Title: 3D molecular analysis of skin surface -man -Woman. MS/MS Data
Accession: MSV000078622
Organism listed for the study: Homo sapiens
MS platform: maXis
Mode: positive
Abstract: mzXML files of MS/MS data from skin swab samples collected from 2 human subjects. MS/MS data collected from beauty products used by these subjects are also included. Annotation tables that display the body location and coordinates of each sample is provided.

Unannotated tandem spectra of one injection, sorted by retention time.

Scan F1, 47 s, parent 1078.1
strong (>30%): 157.1
medium (5-30%): 79.0 111.8 113.8 126.1 131.0 136.1 137.7 157.0 158.1 159.1 160.1 612.9 740.1 773.6 915.0 921.9 977.9

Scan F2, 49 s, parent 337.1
strong (>30%): 337.1
medium (5-30%): 84.3 181.1 199.1 210.1 213.0 220.1 236.0 276.9 281.1 309.7 335.0

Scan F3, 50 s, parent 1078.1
strong (>30%): 157.1
medium (5-30%): 89.0 115.5 117.0 121.2 157.0 157.0 158.1 488.8 745.8 882.7 944.0 954.9 991.9 1039.9
weak (<5%): 157.4 158.1 159.2

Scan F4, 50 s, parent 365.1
strong (>30%): 133.1 149.1 287.9 365.1
medium (5-30%): 81.3 98.4 266.8 273.9 289.4 312.4 341.5 341.6 363.3

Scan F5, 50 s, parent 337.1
strong (>30%): 337.1
medium (5-30%): 87.3 120.9 158.9 190.1 219.2 282.3 296.3 298.5 335.2 335.2 337.1 337.2
weak (<5%): 261.6 292.8 304.5

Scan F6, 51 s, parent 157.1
strong (>30%): 157.1
medium (5-30%): 97.0 114.8 141.0 142.0 155.1 155.1

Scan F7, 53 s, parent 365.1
strong (>30%): 365.1
medium (5-30%): 132.0 133.4 135.4 176.9 233.1 246.3 262.0 267.1 328.2 340.1 349.9 365.2 365.2
weak (<5%): 365.4

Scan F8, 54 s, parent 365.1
strong (>30%): 365.1
medium (5-30%): 92.1 163.1 182.1 243.0 243.1 247.9 267.2 317.0 323.5 359.3 365.0 365.3
weak (<5%): 298.5

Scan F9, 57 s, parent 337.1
strong (>30%): 337.1
medium (5-30%): 83.7 112.0 125.3 136.2 223.2 254.9 259.4 275.1 289.1 291.1 295.2 295.2 303.2 313.2 314.3 337.2 337.3

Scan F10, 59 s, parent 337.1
strong (>30%): 337.1
medium (5-30%): 85.4 153.0 157.1 177.0 221.9 226.9 231.0 236.0 240.9 268.1 290.8 294.1 304.3 309.2 322.2 330.2 331.7

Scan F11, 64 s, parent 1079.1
strong (>30%): 157.1
medium (5-30%): 94.6 107.9 108.6 133.6 139.0 157.0 158.1 509.9 523.6 563.9 593.1 667.9 719.8 807.1 830.8 922.0 944.0

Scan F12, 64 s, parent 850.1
strong (>30%): 93.8 289.1 337.9 356.7 365.8 411.9 432.0 444.1 467.0 548.0 566.7 658.0 676.0 677.0 807.8 835.9 850.0 850.1

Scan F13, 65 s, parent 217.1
strong (>30%): 78.6 108.1 195.1 217.1
medium (5-30%): 105.0 114.0 168.9 174.9 176.9 178.0 183.1 188.0 193.0 196.0 196.1 198.2 215.0

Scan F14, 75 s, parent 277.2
strong (>30%): 105.3 113.0 164.9 182.5 258.2 260.2
medium (5-30%): 135.1 189.3 277.2

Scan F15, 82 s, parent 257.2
strong (>30%): 100.9 103.1 113.5 118.6 121.1 153.1 170.1 185.9 186.3 196.9 197.0 199.1 200.5 204.2 215.5 231.8 237.2 257.2

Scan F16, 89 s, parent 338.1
strong (>30%): 137.4 200.1 223.1 226.3 245.1 277.2 283.2 296.2 310.1 315.0 338.1
medium (5-30%): 274.0 313.3

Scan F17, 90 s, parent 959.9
strong (>30%): 590.0 718.4 821.6 958.0 960.0
medium (5-30%): 326.0 327.9 383.2 592.1 615.3 621.4 626.1 712.0 883.0 905.5 922.0 940.7 941.0

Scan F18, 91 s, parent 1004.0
strong (>30%): 831.2 841.4 843.8 845.2 868.6 921.9 944.0 950.3
medium (5-30%): 640.9 777.8 782.9 907.9 918.9 944.1 953.8 1001.9

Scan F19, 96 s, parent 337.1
strong (>30%): 337.1
medium (5-30%): 112.8 182.2 189.0 231.0 242.9 259.9 273.2 278.2 289.0 294.9 321.3 335.1 335.2 337.2 337.3
weak (<5%): 335.2

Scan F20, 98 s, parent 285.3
strong (>30%): 123.1 125.1 162.1 266.2 283.0 283.3 285.3
medium (5-30%): 219.4 283.2 285.2

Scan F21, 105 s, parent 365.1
strong (>30%): 365.1
medium (5-30%): 290.9 301.2 319.2 360.6 361.3 365.0 365.2 365.3 365.3 365.4
weak (<5%): 200.9

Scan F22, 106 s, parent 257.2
strong (>30%): 140.0 170.0 177.2 199.1 207.2 217.0 237.2 257.2
medium (5-30%): 85.0 175.0 205.1 218.2 232.9 257.0 257.1
weak (<5%): 219.2

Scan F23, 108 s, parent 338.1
strong (>30%): 134.4 193.4 206.6 275.0 275.2 281.2 310.8 319.2 319.2 319.8 320.2 323.2 327.6 331.2 338.1
medium (5-30%): 169.5

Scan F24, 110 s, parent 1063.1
strong (>30%): 141.1 295.2 328.6 393.9 577.1 678.0 790.0 791.0 825.4 869.9 879.9 943.8 944.0 946.0 991.5 1011.9
medium (5-30%): 945.0 1022.0

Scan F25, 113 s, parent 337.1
strong (>30%): 337.1
medium (5-30%): 115.5 117.3 142.1 157.8 167.1 201.5 234.1 238.1 239.0 258.9 259.6 261.0 261.8 265.0 292.8 329.7 337.2

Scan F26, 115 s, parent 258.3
strong (>30%): 101.4 135.7 141.1 164.9 170.0 219.0 258.2
medium (5-30%): 116.3 141.4 208.1 219.2 219.9 220.0 258.1

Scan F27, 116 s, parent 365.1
strong (>30%): 365.1
medium (5-30%): 151.0 151.1 159.0 167.0 195.1 221.5 239.2 243.1 243.2 249.4 250.4 283.5 303.2 341.2 341.2 343.9 348.0

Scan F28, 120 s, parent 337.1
strong (>30%): 337.1
medium (5-30%): 109.1 118.0 135.5 211.0 211.2 213.2 213.9 220.0 255.1 261.0 261.0 273.1 278.0 298.0 321.2 333.0 335.2

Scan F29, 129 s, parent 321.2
strong (>30%): 102.1 135.1 203.1 221.1
medium (5-30%): 209.7 211.1 233.5 280.9 305.1

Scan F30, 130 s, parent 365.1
strong (>30%): 365.1
medium (5-30%): 116.0 165.0 221.1 243.1 251.0 252.2 275.4 281.9 301.6 303.2 313.7 321.2 330.8 342.9 358.4 365.2 365.2
